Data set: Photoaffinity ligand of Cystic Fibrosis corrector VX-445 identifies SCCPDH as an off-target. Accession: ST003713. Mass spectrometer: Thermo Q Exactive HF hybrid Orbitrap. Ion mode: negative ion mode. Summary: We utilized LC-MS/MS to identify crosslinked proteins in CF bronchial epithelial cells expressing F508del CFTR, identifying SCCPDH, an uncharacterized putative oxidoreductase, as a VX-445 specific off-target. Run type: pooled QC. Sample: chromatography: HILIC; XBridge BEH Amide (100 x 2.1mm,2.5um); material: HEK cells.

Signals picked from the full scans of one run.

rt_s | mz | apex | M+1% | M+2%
646 | 425.081 | 7.5e4 | - | -
646 | 241.011 | 2.4e4 | - | -
646 | 134.046 | 4.8e4 | - | -
647 | 111.008 | 2.4e4 | - | -
647 | 350.103 | 2.8e4 | - | -
647 | 78.959 | 2.3e5 | - | -
648 | 112.985 | 2.1e5 | - | -
648 | 91.030 | 2.9e4 | - | -
648 | 133.014 | 3.3e4 | - | -
649 | 89.024 | 2.0e5 | - | -
650 | 132.867 | 1.9e5 | - | -
650 | 536.069 | 3.7e4 | 23 | -
651 | 216.928 | 3.5e4 | - | -
652 | 176.935 | 3.3e4 | - | -
653 | 164.956 | 3.4e4 | - | -
654 | 112.985 | 2.2e5 | - | -
654 | 91.030 | 2.7e4 | - | -
654 | 104.025 | 4.0e4 | - | -
654 | 353.005 | 5.9e4 | - | -
654 | 196.894 | 2.4e4 | - | -
655 | 96.960 | 9.1e4 | - | -
655 | 588.076 | 1.5e5 | 20 | -
657 | 111.008 | 2.5e4 | - | -
657 | 78.959 | 2.3e5 | - | -
658 | 194.946 | 6.2e4 | - | -
658 | 633.129 | 3.8e4 | - | -
658 | 709.123 | 3.1e4 | - | -
659 | 91.030 | 2.8e4 | - | -
659 | 112.985 | 2.1e5 | - | -
660 | 78.959 | 2.2e5 | - | -
663 | 134.047 | 5.1e4 | - | -
665 | 89.024 | 1.9e5 | - | -
666 | 378.868 | 3.1e4 | - | -
667 | 226.927 | 1.1e5 | - | -
667 | 508.826 | 2.7e4 | - | -
667 | 118.966 | 9.7e4 | - | -
667 | 440.838 | 5.9e4 | - | -
667 | 89.024 | 1.8e5 | - | -
667 | 564.831 | 6.6e4 | 13 | -
667 | 320.887 | 4.7e4 | - | -
667 | 570.797 | 3.9e4 | - | -
667 | 206.972 | 3.1e4 | - | -
668 | 434.872 | 1.4e5 | 10 | -
668 | 310.880 | 8.7e4 | - | -
668 | 208.917 | 5.0e4 | - | -
668 | 176.952 | 3.8e4 | - | -
668 | 126.880 | 3.4e4 | - | -
668 | 178.948 | 1.2e5 | 4 | -
668 | 176.960 | 7.1e4 | - | -
668 | 164.927 | 5.3e4 | - | -
668 | 130.965 | 2.8e4 | - | -
668 | 632.819 | 2.6e4 | - | -
668 | 242.944 | 4.2e4 | - | -
668 | 694.789 | 2.5e4 | - | -
668 | 288.937 | 2.5e4 | - | -
668 | 170.870 | 2.5e4 | - | -
668 | 308.907 | 2.3e4 | - | -
668 | 118.965 | 9.1e4 | - | -
668 | 134.046 | 4.8e4 | - | -
669 | 175.959 | 1.9e5 | - | -
669 | 90.010 | 5.8e4 | - | -
669 | 305.918 | 2.8e4 | - | -
669 | 112.985 | 2.0e5 | - | -
669 | 107.025 | 4.9e4 | - | -
669 | 372.902 | 5.0e4 | - | -
669 | 502.860 | 3.9e4 | - | -
671 | 89.024 | 1.9e5 | - | -
671 | 118.965 | 7.5e4 | - | -
671 | 78.959 | 1.9e5 | - | -
671 | 91.030 | 3.1e4 | - | -
672 | 90.010 | 5.5e4 | - | -
672 | 112.985 | 2.0e5 | - | -
672 | 134.047 | 5.1e4 | - | -
673 | 485.199 | 2.4e4 | 31 | -
674 | 112.985 | 1.9e5 | - | -
674 | 90.010 | 5.6e4 | - | -
675 | 278.899 | 2.5e4 | - | -
676 | 91.030 | 2.8e4 | - | -
676 | 132.867 | 1.7e5 | - | -
677 | 112.985 | 2.1e5 | - | -
678 | 248.910 | 3.4e4 | - | -
680 | 91.030 | 2.6e4 | - | -
682 | 402.995 | 6.3e4 | - | -
682 | 134.047 | 4.7e4 | - | -
682 | 112.985 | 2.0e5 | - | -
682 | 90.010 | 5.1e4 | - | -
684 | 605.075 | 3.8e4 | - | -
684 | 89.024 | 1.8e5 | - | -
684 | 91.030 | 2.7e4 | - | -
684 | 742.071 | 3.1e4 | 26 | -
684 | 604.071 | 1.9e5 | - | -
684 | 426.023 | 1.5e5 | - | -
686 | 112.985 | 2.0e5 | - | -
688 | 90.010 | 4.9e4 | - | -
688 | 91.030 | 2.5e4 | - | -
689 | 90.010 | 5.3e4 | - | -
691 | 106.041 | 3.8e4 | - | -
692 | 132.867 | 1.6e5 | - | -
693 | 112.985 | 1.9e5 | - | -
694 | 90.010 | 5.1e4 | - | -
